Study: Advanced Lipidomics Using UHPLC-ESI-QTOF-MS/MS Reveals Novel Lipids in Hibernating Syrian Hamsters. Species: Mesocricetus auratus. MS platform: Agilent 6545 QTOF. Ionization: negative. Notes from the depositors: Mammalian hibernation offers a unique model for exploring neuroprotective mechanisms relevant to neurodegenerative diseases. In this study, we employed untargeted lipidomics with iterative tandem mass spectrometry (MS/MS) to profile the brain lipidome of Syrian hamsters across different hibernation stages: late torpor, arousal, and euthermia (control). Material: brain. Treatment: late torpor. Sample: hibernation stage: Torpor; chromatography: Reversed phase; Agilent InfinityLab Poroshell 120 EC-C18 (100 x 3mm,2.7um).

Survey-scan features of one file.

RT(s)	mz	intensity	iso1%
743	466.309	7.9e2	-
744	831.587	1.5e3	-
744	1447.962	9.9e2	83
744	667.543	4.7e3	47
744	641.527	3.2e3	49
744	309.279	1.9e3	-
744	621.581	1.3e3	-
745	887.741	2.3e3	45
745	886.733	1.9e3	-
745	521.273	1.6e3	-
745	772.655	1.0e3	-
745	1473.976	9.8e2	88
745	239.127	6.6e2	-
745	418.325	6.6e2	-
745	659.537	4.6e3	45
745	779.635	1.5e3	-
745	796.702	1.4e3	53
745	223.081	8.2e2	-
745	139.022	8.0e2	-
745	695.546	7.2e2	-
745	552.031	6.5e2	-
746	718.589	4.4e3	-
746	799.675	1.0e3	-
746	118.040	8.2e2	-
746	221.153	8.0e2	-
746	383.173	7.6e2	-
746	737.683	7.5e2	-
746	898.734	1.9e3	66
746	205.159	1.1e3	-
746	866.589	9.2e2	68
746	505.498	7.7e2	-
746	773.002	7.3e2	-
746	712.573	7.1e2	-
746	838.711	7.1e2	-
746	723.668	6.9e2	-
747	240.968	1.6e3	-
747	171.138	1.4e3	-
747	387.217	7.7e2	-
747	892.603	6.7e2	-
747	280.977	8.2e2	-
747	580.996	7.4e2	-
748	699.625	2.2e3	45
748	692.655	2.0e3	59
748	766.691	1.9e3	43
748	788.639	7.6e2	-
748	768.671	7.6e2	-
748	737.638	2.8e3	-
748	482.320	1.7e3	-
748	738.654	1.6e3	49
748	742.650	1.0e3	-
748	678.640	9.7e2	-
748	669.619	9.2e2	-
748	769.670	7.7e2	-
748	422.996	7.3e2	-
748	471.003	7.2e2	-
748	1080.820	7.2e2	-
748	1054.805	6.5e2	-
749	470.277	3.3e3	-
749	885.702	3.3e3	64
749	746.640	2.2e3	57
749	743.647	2.0e3	52
749	892.700	2.0e3	58
749	1018.819	1.3e3	62
749	770.684	1.2e3	58
749	808.610	1.2e3	-
749	861.659	1.1e3	-
749	919.720	1.1e3	-
749	741.636	9.1e2	-
749	730.634	8.3e2	-
749	795.659	7.6e2	-
749	445.254	7.5e2	-
749	594.553	6.9e2	-
749	703.619	6.9e2	-
749	648.629	2.9e3	50
749	773.661	1.9e3	53
749	781.588	1.9e3	36
749	916.744	1.6e3	63
749	716.629	1.2e3	-
749	1499.990	9.9e2	102
749	888.682	8.6e2	-
749	680.651	8.1e2	-
749	714.626	8.0e2	-
749	730.553	7.2e2	-
749	656.555	6.8e2	-
749	1521.974	6.7e2	92
750	862.662	2.0e3	64
750	835.642	1.8e3	46
750	353.203	9.9e2	-
750	824.659	9.6e2	-
750	798.637	1.9e3	58
750	828.647	1.5e3	57
751	910.652	8.0e2	-
751	446.967	7.7e2	-
751	127.075	6.6e2	-
751	118.040	7.3e2	-
752	389.275	2.1e3	-
752	305.055	7.9e2	-
752	387.217	7.9e2	-
752	743.618	1.4e3	-
752	705.601	1.3e3	-
752	744.624	1.2e3	-
753	217.002	3.2e3	-
753	1449.977	1.3e3	73
753	679.586	1.2e3	-
753	470.300	1.2e3	-
753	901.698	1.3e3	51
753	900.749	1.3e3	63
753	635.597	1.0e3	-
753	494.340	7.1e2	-
754	583.544	1.3e3	-
754	1475.993	9.0e2	117
754	1497.974	7.8e2	89
754	927.714	7.9e2	-
754	1399.963	7.0e2	93
755	697.599	1.3e3	-
755	325.149	1.0e3	-
755	749.631	8.4e2	-
755	723.613	3.1e3	49
755	1425.978	1.1e3	94
755	137.024	6.5e2	-
756	482.298	1.8e3	-
756	457.275	1.6e3	-
756	607.566	1.2e3	-
756	1447.960	7.5e2	107
756	455.277	3.1e3	-
756	780.708	2.8e3	55
756	783.682	1.3e3	-
756	930.715	1.2e3	52
756	404.970	7.7e2	-
756	688.620	7.5e2	-
757	713.641	2.7e3	54
757	1451.989	9.4e2	104
757	633.458	8.3e2	-
757	1473.975	6.5e2	114
757	807.670	2.6e3	72
757	686.620	1.7e3	-
757	443.257	1.3e3	-
757	1006.828	1.2e3	78
757	756.661	1.2e3	-
757	764.637	1.0e3	77
757	784.698	8.1e2	-
757	753.679	7.8e2	-
757	331.035	7.8e2	-
757	127.054	7.4e2	-
758	724.679	3.5e3	46
758	680.654	2.1e3	43
758	692.655	1.3e3	46
758	760.657	1.3e3	-
758	389.286	1.0e3	-
758	787.675	9.5e2	-
758	582.386	7.1e2	-
758	757.666	2.9e3	55
758	730.645	1.9e3	52
758	471.280	1.1e3	-
758	698.622	1.0e3	67
758	728.632	9.2e2	-
758	684.588	7.2e2	-
758	501.270	7.1e2	-
758	894.654	7.0e2	-
759	722.665	5.1e3	55
759	812.653	2.1e3	55
759	725.641	1.6e3	-
759	470.300	1.0e3	-
759	366.269	9.9e2	-
759	1025.043	8.5e2	-
759	313.166	9.4e2	-
760	940.956	7.5e2	-
760	523.330	6.9e2	-
760	404.267	6.6e2	-
761	1020.835	3.1e3	71
761	185.117	7.1e2	-
761	306.994	7.0e2	-
761	994.819	4.7e3	59
761	997.012	2.2e3	-
762	669.558	3.8e3	41
762	695.574	1.8e3	53
762	667.591	8.4e2	-
762	796.566	6.6e2	-
762	309.279	9.6e2	-
762	649.613	8.0e2	-
763	821.686	1.7e3	63
763	337.310	7.5e2	-
763	713.586	1.9e3	66
763	288.994	8.9e2	-
763	745.634	8.7e2	-
763	1478.005	7.6e2	100
763	693.278	7.2e2	-
763	331.035	7.0e2	-
763	416.989	7.0e2	-
764	763.645	3.3e3	53
764	687.569	1.7e3	34
765	1024.839	7.6e2	-
765	1451.986	6.4e2	-
765	753.566	1.8e3	-
766	794.723	1.1e3	50
766	776.962	7.3e2	-
766	199.005	6.8e2	-
766	832.739	3.0e3	48
766	1427.993	1.8e3	84
766	798.716	1.1e3	63
766	1449.976	1.1e3	102
766	720.685	9.4e2	-
767	724.681	4.4e3	49
767	751.567	2.5e3	-
767	739.700	2.1e3	-
767	774.672	1.8e3	56
767	801.693	1.4e3	51
767	199.097	8.1e2	-
767	1454.008	1.6e3	74
767	771.682	1.3e3	65
767	744.660	1.1e3	-
767	1475.991	1.1e3	80
768	768.707	4.8e3	50
768	694.670	3.5e3	43
768	127.075	8.2e2	-
768	455.026	8.0e2	-
768	736.681	3.6e3	51
768	739.656	1.0e3	-
768	238.073	8.3e2	-
768	241.179	7.0e2	-
769	212.063	7.0e2	-
769	713.639	6.9e2	-
769	571.192	6.9e2	-
769	1062.017	1.4e3	-
770	934.786	6.8e2	-
770	860.924	7.4e2	-
771	849.717	7.7e2	-
771	733.635	9.9e2	-
771	510.350	7.1e2	-
772	707.618	1.1e3	-
772	1060.875	9.4e2	74
772	1009.848	8.2e2	-
772	139.005	7.6e2	-
772	383.174	7.2e2	-
773	663.627	6.5e2	-
773	1034.860	2.0e3	72
774	751.644	1.7e3	39
774	725.630	1.2e3	56
774	513.019	6.7e2	-
774	381.232	6.5e2	-
775	752.569	1.5e3	-
775	1048.866	9.2e2	94
775	277.027	2.4e3	-
775	181.009	6.8e2	-
776	808.738	1.9e3	64
776	835.703	1.4e3	-
776	101.060	1.1e3	-
776	811.713	8.7e2	78
776	1022.851	1.3e3	82
776	1008.843	1.1e3	-
776	714.651	7.6e2	-
776	784.693	6.9e2	-
776	523.330	6.5e2	-
777	758.678	1.9e3	47
777	741.672	1.6e3	44
777	143.021	1.0e3	-
777	753.715	9.3e2	-
777	785.698	2.7e3	53
777	836.703	1.3e3	40
778	722.701	1.1e3	67
778	720.686	6.6e2	-
778	708.685	7.9e2	-
779	750.696	1.4e3	47
779	834.754	9.4e2	45
779	169.086	8.5e2	-
779	810.582	8.1e2	59
779	1456.024	1.3e3	93
779	1478.007	9.6e2	88
780	876.812	1.5e3	68
780	185.154	1.4e3	-
781	860.770	1.0e3	51
781	341.198	9.9e2	-
781	697.590	7.9e2	-
781	446.964	7.6e2	-
781	1010.859	6.7e2	-
781	721.634	3.5e3	55
781	747.649	1.7e3	57
782	1024.040	2.5e3	-
782	695.620	7.6e2	-
782	860.929	6.8e2	-
782	426.365	6.5e2	-
783	359.030	3.3e3	-
783	186.113	6.6e2	-
784	387.217	8.5e2	-
784	416.988	6.8e2	-
785	765.660	2.4e3	57
785	337.203	1.1e3	-
785	773.002	1.0e3	-
785	194.081	6.6e2	-
785	739.645	1.9e3	52
786	521.529	4.3e3	46
786	802.705	9.4e2	-
786	822.753	7.1e2	-
787	755.688	1.0e3	60
787	864.800	7.4e2	-
787	910.995	7.0e2	-
787	752.712	3.6e3	53
787	799.713	1.4e3	53
788	796.738	4.3e3	53
788	427.017	2.7e3	-
788	482.297	1.4e3	-
788	729.674	7.9e2	62
788	786.991	7.1e2	-
788	320.233	6.6e2	-
788	772.693	9.6e2	-
789	764.712	2.0e3	57
789	446.963	9.7e2	-
789	455.026	9.1e2	-
790	1088.906	2.3e3	90
790	1125.886	1.0e3	51
790	199.005	6.7e2	-
790	1036.874	1.8e3	75
790	299.004	6.8e2	-
791	442.036	6.6e2	-
792	199.096	7.0e2	-
792	446.978	6.5e2	-
792	504.999	6.5e2	-
793	413.038	1.2e3	-
793	470.300	9.0e2	-
793	1062.891	3.8e3	77
793	877.797	1.8e3	-
793	563.026	7.2e2	-
793	173.081	6.7e2	-
794	1098.867	1.1e3	73
794	305.055	8.9e2	-
794	503.205	8.5e2	-
795	1122.912	9.1e2	70
795	753.661	8.2e2	-
795	854.990	6.7e2	-
795	940.954	6.5e2	-
795	861.674	2.0e3	-
795	862.679	1.8e3	41
795	223.081	6.7e2	-
796	482.315	1.5e3	-
796	118.040	8.1e2	-
796	836.769	8.1e2	-
797	878.807	1.0e3	-
797	341.198	9.6e2	-
797	239.127	8.3e2	-
798	809.580	1.0e3	-
798	571.192	7.9e2	-
798	567.004	7.1e2	-
798	422.996	7.0e2	-
799	769.704	1.4e3	55
799	786.709	1.2e3	60
799	742.683	7.7e2	71
799	535.545	3.1e3	47
799	813.729	1.5e3	56
799	865.759	1.0e3	50
799	750.733	8.8e2	-
799	864.731	6.5e2	-
800	862.786	3.8e3	67
800	305.055	7.1e2	-
800	389.029	6.7e2	-
800	1013.802	6.5e2	-
800	778.728	1.0e3	64
800	225.993	6.8e2	-
801	1038.891	1.8e3	62
801	1106.918	1.1e3	75
801	591.022	8.0e2	-
801	1101.886	7.0e2	82
801	1064.906	2.4e3	71
801	888.801	1.7e3	79
802	501.241	1.2e3	-
802	1076.906	7.0e2	-
802	526.964	6.7e2	-
802	904.844	2.4e3	73
803	263.011	1.0e3	-
803	199.006	8.3e2	-
803	868.994	7.7e2	-
804	294.179	1.2e3	-
804	482.297	1.1e3	-
804	117.018	8.9e2	-
804	758.027	8.1e2	-
804	797.560	7.5e2	52
805	483.304	8.2e2	-
805	720.589	8.0e2	-
805	471.032	7.2e2	-
805	181.009	6.6e2	-
806	633.018	2.3e3	-
806	662.998	6.9e2	-
807	806.987	1.1e3	-
807	893.836	7.2e2	-
807	446.966	8.5e2	-
807	864.800	8.2e2	-
807	180.014	7.8e2	-
808	313.166	1.2e3	-
808	797.018	6.7e2	-
808	551.023	3.6e3	-
808	892.833	1.3e3	-
808	663.002	7.2e2	-
808	242.220	6.8e2	-
809	1100.884	6.6e2	-
809	1038.892	1.5e3	-
809	401.018	8.6e2	-
809	908.825	7.3e2	-
809	801.016	6.8e2	-
809	567.002	6.7e2	-
810	1124.926	7.4e2	-
810	719.588	2.1e3	-
